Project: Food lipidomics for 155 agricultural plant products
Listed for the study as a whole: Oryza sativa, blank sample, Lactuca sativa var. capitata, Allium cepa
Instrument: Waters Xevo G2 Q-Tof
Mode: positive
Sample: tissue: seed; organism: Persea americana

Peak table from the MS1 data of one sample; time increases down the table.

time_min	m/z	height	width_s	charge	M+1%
7.21	128.106	4.4e2	3	-	-
7.22	559.538	7.9e2	3	-	-
7.22	139.123	5.6e2	5	-	-
7.22	909.755	3.5e2	1	-	-
7.22	758.571	4.7e2	2	-	-
7.22	205.077	4.5e2	3	-	-
7.22	840.673	4.0e2	2	-	-
7.22	298.276	1.7e3	3	-	-
7.22	576.571	1.3e3	4	-	-
7.22	888.755	1.0e3	2	-	-
7.22	841.727	7.0e2	2	-	-
7.22	893.729	6.3e2	3	1	89
7.22	1469.017	4.4e2	5	1	89
7.23	577.575	9.6e2	2	-	-
7.23	559.547	8.5e2	3	1	38
7.23	854.692	6.4e2	2	-	-
7.23	698.647	5.0e2	2	-	-
7.23	878.709	4.9e2	1	-	-
7.23	883.737	4.6e2	2	-	-
7.24	880.722	4.6e2	2	-	-
7.24	716.527	4.6e2	2	-	-
7.25	802.690	5.9e2	1	1	43
7.25	891.722	5.6e2	2	-	-
7.25	111.092	8.4e2	5	-	-
7.25	800.708	5.7e2	1	-	-
7.25	764.679	4.8e2	2	-	-
7.25	279.160	4.2e2	2	-	-
7.25	129.100	3.4e2	1	-	-
7.26	853.707	7.3e2	2	1	81
7.26	852.730	5.7e2	2	-	-
7.26	920.760	5.3e2	1	-	-
7.26	128.110	4.6e2	5	-	-
7.26	914.778	7.3e2	4	-	-
7.26	736.680	6.6e2	2	-	-
7.26	851.718	5.0e2	2	-	-
7.26	760.592	3.5e2	2	-	-
7.26	878.723	1.2e3	4	1	81
7.26	129.103	4.9e2	1	-	-
7.27	427.381	6.0e2	3	-	-
7.27	338.338	5.6e2	3	-	-
7.27	651.403	4.9e2	2	-	-
7.27	1022.336	4.9e2	1	-	-
7.27	301.216	4.2e2	5	-	-
7.27	915.774	4.1e2	7	-	-
7.28	889.765	3.7e2	3	-	-
7.28	916.801	3.4e2	2	-	-
7.28	956.790	3.4e2	3	-	-
7.28	800.719	6.8e2	2	-	-
7.29	842.727	9.0e2	2	-	-
7.29	802.689	7.9e2	2	-	-
7.29	784.587	4.9e2	3	-	-
7.29	125.108	8.1e2	3	-	-
7.29	171.151	5.7e2	3	-	-
7.29	354.339	5.0e2	3	-	-
7.29	785.580	4.0e2	2	-	-
7.29	273.256	3.8e2	3	-	-
7.29	114.094	3.3e2	4	-	-
7.30	980.281	1.5e3	3	-	-
7.30	170.129	1.2e3	18	-	-
7.30	981.272	1.1e3	4	-	-
7.30	864.729	8.9e2	2	-	-
7.30	758.568	7.3e2	6	-	-
7.30	940.798	3.3e2	3	-	-
7.30	190.958	9.8e2	7	-	-
7.30	895.761	8.5e2	7	-	-
7.30	984.263	5.9e2	2	1	44
7.30	902.779	5.4e2	1	-	-
7.30	183.150	4.4e2	3	-	-
7.30	843.719	3.3e2	2	-	-
7.31	147.926	6.0e2	2	-	-
7.31	207.158	4.3e2	3	-	-
7.31	882.740	9.1e2	7	-	-
7.31	626.589	7.2e2	3	-	-
7.32	982.276	1.9e3	4	-	-
7.32	981.289	9.7e2	3	-	-
7.32	869.737	5.8e2	1	-	-
7.32	872.578	3.8e2	1	-	-
7.32	792.693	3.7e2	2	-	-
7.32	892.753	3.3e2	3	-	-
7.32	936.746	5.8e2	3	-	-
7.32	890.768	5.4e2	2	1	68
7.32	883.765	5.2e2	2	1	26
7.32	784.576	3.3e2	2	-	-
7.33	790.684	8.5e2	3	1	53
7.33	724.692	7.5e2	1	-	-
7.33	169.136	6.9e2	2	-	-
7.33	856.724	3.5e2	2	-	-
7.34	392.287	5.0e2	7	-	-
7.34	888.790	4.9e2	3	-	-
7.34	338.337	4.2e2	2	-	-
7.34	171.152	5.9e2	2	-	-
7.34	791.684	5.2e2	2	-	-
7.34	724.673	4.7e2	2	-	-
7.34	981.256	3.9e2	2	-	-
7.34	996.804	3.6e2	3	-	-
7.34	983.782	3.4e2	2	-	-
7.34	869.743	7.8e2	5	1	57
7.34	880.708	6.4e2	1	-	-
7.34	167.038	5.4e2	1	-	-
7.34	956.797	4.5e2	2	-	-
